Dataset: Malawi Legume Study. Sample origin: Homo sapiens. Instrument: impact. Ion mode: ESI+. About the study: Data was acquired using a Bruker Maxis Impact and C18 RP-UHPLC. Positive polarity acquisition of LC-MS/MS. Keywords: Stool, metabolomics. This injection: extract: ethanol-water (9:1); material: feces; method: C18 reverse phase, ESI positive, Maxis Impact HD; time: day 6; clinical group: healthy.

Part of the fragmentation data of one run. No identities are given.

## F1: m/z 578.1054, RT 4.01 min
|mass|Height|
|-----|-----|
|80.055|16.0|
|87.046|12.5|
|89.060|84.1|
|102.068|27.1|
|117.091|5.3|
|124.082|22.1|
|131.068|6.0|
|133.087|100.0|
|144.079|7.4|
|146.095|20.7|
|155.101|28.0|
|168.109|15.5|
|175.099|6.4|
|177.114|64.2|
|188.105|6.4|
|190.125|5.9|
|199.127|19.5|
|221.140|25.7|
|232.131|4.8|
|243.155|8.2|
|265.166|8.0|
|576.581|4.9|

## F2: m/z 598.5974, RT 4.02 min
|mass|Height|
|-----|-----|
|87.046|13.9|
|89.061|100.0|
|90.065|13.8|
|102.067|11.8|
|124.081|26.5|
|133.087|78.6|
|134.090|12.3|
|144.080|36.6|
|155.100|30.2|
|166.092|36.3|
|168.109|16.1|
|174.076|12.0|
|177.115|68.9|
|188.103|38.4|
|210.120|70.6|
|221.134|24.8|
|232.129|20.5|
|254.144|26.1|
|265.164|12.7|
|279.822|16.7|
|597.083|11.7|
|598.590|19.1|

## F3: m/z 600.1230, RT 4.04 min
|mass|Height|
|-----|-----|
|80.056|13.1|
|87.046|21.1|
|89.062|79.1|
|102.070|41.8|
|111.075|6.5|
|117.094|6.7|
|124.084|33.5|
|133.088|100.0|
|134.091|7.5|
|146.096|30.1|
|155.101|31.2|
|164.109|9.6|
|166.092|8.1|
|168.110|23.0|
|175.099|8.5|
|177.115|84.7|
|188.107|6.6|
|190.122|12.8|
|199.130|27.3|
|221.141|28.0|
|243.155|16.7|
|265.170|9.3|

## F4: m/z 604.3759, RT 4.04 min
|mass|Height|
|-----|-----|
|80.056|18.0|
|87.046|11.2|
|89.061|100.0|
|102.069|22.1|
|107.073|8.7|
|113.061|7.1|
|117.095|19.0|
|124.083|27.3|
|133.088|91.9|
|144.080|20.9|
|146.097|19.0|
|155.099|19.1|
|166.094|45.8|
|168.109|14.5|
|175.096|8.3|
|177.115|54.0|
|188.108|28.2|
|199.128|16.5|
|210.122|18.5|
|221.140|28.7|
|254.148|17.3|
|265.165|8.9|

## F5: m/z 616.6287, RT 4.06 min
|mass|Height|
|-----|-----|
|80.056|13.9|
|87.046|16.2|
|89.061|80.9|
|102.070|9.5|
|117.093|8.4|
|124.084|22.0|
|133.089|100.0|
|144.081|9.5|
|146.096|24.8|
|166.094|20.6|
|168.111|15.1|
|177.116|49.8|
|188.107|25.8|
|190.129|7.8|
|199.130|32.9|
|210.120|28.9|
|221.141|12.3|
|232.132|11.0|
|254.149|14.0|
|276.159|8.2|
|298.175|10.7|
|393.215|9.5|

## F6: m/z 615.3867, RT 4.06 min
|mass|Height|
|-----|-----|
|80.057|20.3|
|87.046|15.5|
|89.061|100.0|
|102.068|29.7|
|117.091|12.0|
|124.083|37.4|
|131.074|10.6|
|133.088|91.3|
|144.080|15.5|
|146.096|29.3|
|155.104|17.6|
|166.093|35.3|
|168.114|11.7|
|177.116|71.9|
|188.108|37.3|
|199.130|36.8|
|210.116|9.1|
|221.139|26.2|
|232.134|18.4|
|235.799|11.9|
|237.143|11.9|
|257.819|9.2|

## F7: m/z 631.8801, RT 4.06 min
|mass|Height|
|-----|-----|
|80.057|14.9|
|87.045|17.2|
|89.061|100.0|
|102.069|16.4|
|124.084|33.0|
|133.089|97.6|
|144.077|18.1|
|155.101|13.0|
|166.096|31.8|
|168.112|15.9|
|177.116|80.9|
|188.106|22.2|
|199.129|22.8|
|210.122|30.1|
|221.142|10.0|
|232.131|14.5|
|235.801|9.4|
|243.156|23.5|
|254.147|11.2|
|265.173|11.7|
|280.159|11.4|
|287.177|15.6|

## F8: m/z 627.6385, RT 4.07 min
|mass|Height|
|-----|-----|
|87.046|14.7|
|89.062|77.8|
|102.070|25.4|
|117.094|11.4|
|124.086|30.1|
|131.075|9.6|
|133.089|100.0|
|144.080|16.4|
|155.102|29.0|
|166.096|21.2|
|168.111|25.4|
|175.101|14.7|
|177.115|78.5|
|188.108|18.5|
|190.127|9.6|
|199.132|24.4|
|210.124|28.2|
|221.144|25.5|
|243.160|20.2|
|254.150|14.6|
|265.170|14.4|
|624.045|16.4|

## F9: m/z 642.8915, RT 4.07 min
|mass|Height|
|-----|-----|
|80.056|18.3|
|87.047|23.3|
|89.061|86.0|
|102.071|27.9|
|124.084|20.9|
|133.089|100.0|
|144.083|16.8|
|146.098|33.8|
|155.101|15.2|
|166.094|21.9|
|168.111|13.4|
|177.117|59.2|
|188.109|21.8|
|190.124|9.9|
|199.130|14.9|
|210.121|12.9|
|221.144|27.4|
|232.137|17.7|
|243.159|11.9|
|254.152|10.5|
|276.162|8.8|
|279.831|9.1|

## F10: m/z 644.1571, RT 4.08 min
|mass|Height|
|-----|-----|
|80.057|6.1|
|87.046|11.7|
|89.062|71.9|
|102.071|19.1|
|117.094|9.1|
|124.084|16.0|
|133.090|100.0|
|134.092|6.2|
|144.082|9.4|
|146.098|26.8|
|155.104|19.7|
|166.096|10.8|
|168.112|13.3|
|177.118|70.3|
|178.121|6.2|
|188.109|7.3|
|199.132|24.5|
|210.123|6.4|
|221.145|31.3|
|243.159|16.7|
|265.171|13.5|
|309.200|6.4|

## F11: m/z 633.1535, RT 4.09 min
|mass|Height|
|-----|-----|
|80.058|19.1|
|87.047|17.2|
|89.063|96.4|
|102.070|21.0|
|111.075|6.5|
|117.095|14.2|
|124.084|28.4|
|131.076|6.6|
|133.090|100.0|
|146.099|28.0|
|155.105|18.1|
|166.096|9.1|
|168.112|15.1|
|175.099|8.0|
|177.118|68.3|
|188.110|12.0|
|199.132|24.9|
|212.139|7.0|
|221.144|34.3|
|243.156|6.3|
|265.169|6.2|
|283.183|8.9|

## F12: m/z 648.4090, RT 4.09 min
|mass|Height|
|-----|-----|
|80.057|15.1|
|87.047|13.6|
|89.063|84.6|
|102.070|24.0|
|117.097|13.3|
|124.084|19.9|
|133.089|100.0|
|134.094|7.8|
|144.084|9.1|
|146.100|17.5|
|155.102|20.8|
|166.095|25.1|
|168.114|12.8|
|177.117|60.9|
|188.109|20.8|
|199.131|18.9|
|210.120|18.2|
|221.145|21.8|
|232.134|12.1|
|243.159|7.6|
|254.151|8.2|
|265.175|11.0|

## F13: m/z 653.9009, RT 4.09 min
|mass|Height|
|-----|-----|
|80.057|17.3|
|87.046|14.8|
|89.062|80.9|
|102.071|21.4|
|117.094|12.7|
|124.084|26.3|
|131.074|11.4|
|133.089|100.0|
|134.094|14.4|
|144.080|17.7|
|155.104|14.0|
|166.095|17.4|
|168.114|12.8|
|175.096|11.0|
|177.117|60.8|
|188.112|13.5|
|199.132|23.1|
|210.124|16.3|
|221.145|28.2|
|232.138|12.2|
|265.172|11.5|
|653.894|11.4|

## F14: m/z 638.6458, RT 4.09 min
|mass|Height|
|-----|-----|
|87.045|11.1|
|89.062|76.2|
|102.071|34.4|
|124.084|44.8|
|133.090|100.0|
|137.066|13.2|
|146.098|17.6|
|166.096|36.9|
|175.099|17.0|
|177.115|58.9|
|188.110|15.7|
|199.133|43.8|
|210.121|12.5|
|219.129|17.0|
|221.144|32.3|
|232.136|31.9|
|239.160|12.7|
|243.158|24.7|
|265.173|12.5|
|285.850|10.6|
|287.178|11.7|
|525.297|11.9|

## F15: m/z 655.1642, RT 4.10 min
|mass|Height|
|-----|-----|
|80.057|8.6|
|87.046|14.5|
|89.062|62.0|
|102.071|15.6|
|117.094|9.4|
|124.084|28.2|
|131.074|5.3|
|133.090|100.0|
|146.098|22.4|
|155.104|25.1|
|166.095|6.4|
|168.111|11.3|
|175.099|6.9|
|177.117|65.6|
|190.125|9.9|
|199.132|24.4|
|212.139|6.0|
|219.129|7.0|
|221.144|34.3|
|243.157|13.8|
|265.171|11.6|
|309.198|6.2|

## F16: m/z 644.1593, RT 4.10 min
|mass|Height|
|-----|-----|
|80.057|32.1|
|87.046|8.8|
|89.062|93.0|
|102.071|29.8|
|117.094|6.7|
|124.084|20.0|
|131.072|11.5|
|133.089|100.0|
|146.099|24.6|
|155.105|29.1|
|166.093|14.3|
|168.112|15.4|
|175.101|7.0|
|177.118|65.6|
|178.123|12.4|
|188.109|8.9|
|199.133|17.7|
|210.124|8.4|
|221.143|30.3|
|243.155|12.1|
|265.174|14.5|
|283.183|8.2|

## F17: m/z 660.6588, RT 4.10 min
|mass|Height|
|-----|-----|
|80.056|11.5|
|87.047|9.8|
|89.063|81.6|
|124.085|23.6|
|133.090|100.0|
|134.093|7.6|
|144.077|12.1|
|146.097|17.4|
|155.103|14.3|
|166.096|14.5|
|168.114|11.6|
|175.099|8.2|
|177.117|58.6|
|188.109|33.4|
|199.131|13.5|
|210.122|12.7|
|221.147|29.2|
|232.137|16.3|
|243.157|18.4|
|254.150|14.3|
|265.170|11.9|
|276.164|10.4|

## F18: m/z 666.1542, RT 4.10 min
|mass|Height|
|-----|-----|
|80.057|10.8|
|87.047|14.6|
|89.063|100.0|
|102.069|14.4|
|113.065|9.1|
|117.093|11.2|
|124.085|30.7|
|133.089|93.8|
|146.098|18.2|
|155.103|31.2|
|166.095|8.6|
|168.111|15.6|
|177.117|69.1|
|188.108|12.1|
|190.123|9.7|
|199.129|22.9|
|221.144|35.4|
|232.135|9.9|
|243.159|18.4|
|254.146|7.6|
|265.169|6.8|
|664.649|11.4|

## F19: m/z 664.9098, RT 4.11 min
|mass|Height|
|-----|-----|
|80.058|13.7|
|87.046|14.6|
|89.062|90.1|
|102.070|20.8|
|117.095|12.5|
|124.085|37.9|
|131.073|9.1|
|133.090|100.0|
|134.094|8.3|
|144.081|9.3|
|146.099|25.7|
|155.103|26.2|
|166.095|14.9|
|168.112|8.7|
|177.117|67.3|
|188.107|6.2|
|190.126|6.3|
|199.131|29.6|
|221.143|38.3|
|243.158|19.0|
|265.172|13.7|
|283.182|7.2|

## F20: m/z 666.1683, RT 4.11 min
|mass|Height|
|-----|-----|
|80.056|12.0|
|87.046|17.0|
|89.062|75.0|
|102.070|23.2|
|117.094|14.6|
|124.084|30.0|
|131.073|9.3|
|133.089|100.0|
|134.093|8.5|
|146.098|23.5|
|155.103|30.5|
|168.110|17.6|
|175.099|6.6|
|177.116|62.0|
|188.108|11.7|
|190.126|7.7|
|199.132|33.8|
|210.121|6.7|
|221.143|38.6|
|243.158|16.6|
|265.172|17.4|
|664.641|7.2|

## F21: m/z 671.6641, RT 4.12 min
|mass|Height|
|-----|-----|
|80.057|10.7|
|87.046|15.8|
|89.062|100.0|
|102.070|28.9|
|117.093|15.6|
|124.084|25.3|
|133.089|77.1|
|144.083|13.7|
|146.098|28.0|
|155.103|29.8|
|166.092|24.5|
|168.110|8.8|
|177.116|82.0|
|188.106|21.2|
|199.131|32.1|
|210.122|20.4|
|212.138|9.1|
|219.120|10.2|
|221.142|26.7|
|232.133|17.2|
|265.168|12.1|
|287.186|12.4|

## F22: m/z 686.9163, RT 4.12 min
|mass|Height|
|-----|-----|
|87.046|19.0|
|89.062|67.9|
|117.094|11.0|
|124.083|27.6|
|133.089|100.0|
|144.080|24.9|
|146.098|13.8|
|155.103|11.8|
|166.097|14.1|
|168.113|16.6|
|177.117|67.3|
|188.106|20.4|
|199.129|21.7|
|210.122|15.8|
|219.124|8.8|
|221.141|33.9|
|232.135|9.7|
|243.154|12.8|
|265.167|10.7|
|276.163|8.8|
|309.198|9.2|
|686.910|23.5|

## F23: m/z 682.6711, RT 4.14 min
|mass|Height|
|-----|-----|
|80.056|24.0|
|87.046|18.3|
|89.062|90.6|
|102.071|27.5|
|124.083|19.6|
|133.088|100.0|
|144.080|19.0|
|146.098|32.3|
|155.101|19.0|
|166.094|29.2|
|168.108|11.1|
|175.094|9.8|
|177.116|70.6|
|188.108|26.2|
|199.131|31.5|
|210.123|18.6|
|221.145|35.4|
|232.136|19.1|
|243.156|14.7|
|254.147|12.7|
|265.168|11.3|
|287.183|18.1|

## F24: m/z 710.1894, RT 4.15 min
|mass|Height|
|-----|-----|
|80.056|9.3|
|87.046|14.5|
|89.061|74.9|
|102.070|17.9|
|117.092|14.3|
|124.083|18.8|
|133.088|100.0|
|144.078|6.4|
|146.096|23.1|
|155.102|20.5|
|166.094|7.8|
|168.109|16.3|
|177.115|83.1|
|178.118|6.4|
|190.121|10.4|
|199.129|26.3|
|210.119|7.6|
|212.138|7.8|
|221.143|42.7|
|243.156|19.6|
|265.168|21.0|
|309.195|8.1|

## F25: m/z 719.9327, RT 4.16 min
|mass|Height|
|-----|-----|
|80.056|14.2|
|87.046|16.3|
|89.061|71.2|
|102.070|16.7|
|117.093|8.7|
|124.084|20.2|
|131.072|8.0|
|133.088|100.0|
|146.095|12.6|
|155.102|12.2|
|168.109|12.0|
|177.115|72.2|
|178.120|8.4|
|188.105|7.4|
|190.124|8.6|
|199.129|32.2|
|210.119|7.6|
|212.134|9.5|
|221.141|36.7|
|243.154|16.4|
|265.168|15.0|
|719.932|8.6|

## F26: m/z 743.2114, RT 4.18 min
|mass|Height|
|-----|-----|
|80.056|8.5|
|87.045|20.4|
|89.061|79.9|
|102.069|17.5|
|117.092|12.1|
|124.083|22.5|
|131.072|8.9|
|133.088|100.0|
|144.080|12.2|
|146.096|21.5|
|155.102|23.8|
|168.110|19.5|
|175.098|9.6|
|177.115|74.4|
|190.123|12.2|
|199.129|29.9|
|210.119|7.5|
|221.142|46.7|
|243.156|21.9|
|265.168|17.7|
|309.194|8.4|
|741.684|10.3|

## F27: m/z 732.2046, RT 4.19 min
|mass|Height|
|-----|-----|
|80.057|16.5|
|87.046|23.5|
|89.061|100.0|
|102.070|27.9|
|117.093|16.3|
|124.083|28.0|
|133.088|96.1|
|146.097|29.7|
|155.102|27.2|
|161.119|8.0|
|166.094|9.6|
|168.110|13.5|
|175.097|18.7|
|177.115|81.7|
|188.107|8.4|
|190.124|10.7|
|199.130|29.0|
|212.136|8.8|
|221.144|39.5|
|243.154|19.0|
|265.168|22.8|
|309.193|10.3|

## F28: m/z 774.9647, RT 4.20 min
|mass|Height|
|-----|-----|
|80.057|10.2|
|87.046|15.1|
|89.061|70.4|
|102.070|14.2|
|117.094|16.1|
|124.083|20.3|
|133.088|100.0|
|134.093|11.0|
|144.079|10.4|
|146.096|16.0|
|155.103|19.7|
|166.093|12.4|
|168.110|12.2|
|175.100|10.9|
|177.115|74.7|
|188.105|11.2|
|199.128|16.8|
|210.120|10.9|
|221.141|37.9|
|243.155|15.1|
|265.169|16.4|
|774.967|17.3|

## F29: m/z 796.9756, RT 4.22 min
|mass|Height|
|-----|-----|
|80.055|8.1|
|87.045|15.8|
|89.061|73.1|
|102.070|15.9|
|117.091|13.1|
|124.083|19.5|
|133.088|100.0|
|146.097|17.3|
|155.103|14.4|
|166.092|8.2|
|168.109|11.3|
|177.115|64.6|
|188.107|12.2|
|199.128|16.1|
|210.120|7.9|
|221.143|34.4|
|232.134|9.5|
|243.154|14.9|
|254.144|10.7|
|265.168|12.2|
|795.473|14.3|
|796.974|26.5|

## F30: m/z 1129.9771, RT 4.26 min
|mass|Height|
|-----|-----|
|80.053|3.4|
|87.042|6.4|
|89.059|13.7|
|133.085|15.3|
|166.090|3.0|
|177.112|10.9|
|188.109|5.8|
|219.119|3.5|
|232.132|4.4|
|245.139|3.6|
|265.166|3.0|
|965.560|3.9|
|1107.966|4.3|
|1126.314|5.4|
|1126.357|7.7|
|1126.673|12.0|
|1127.008|15.2|
|1127.341|8.9|
|1127.661|7.2|
|1127.992|26.4|
|1128.327|39.7|
|1129.980|100.0|
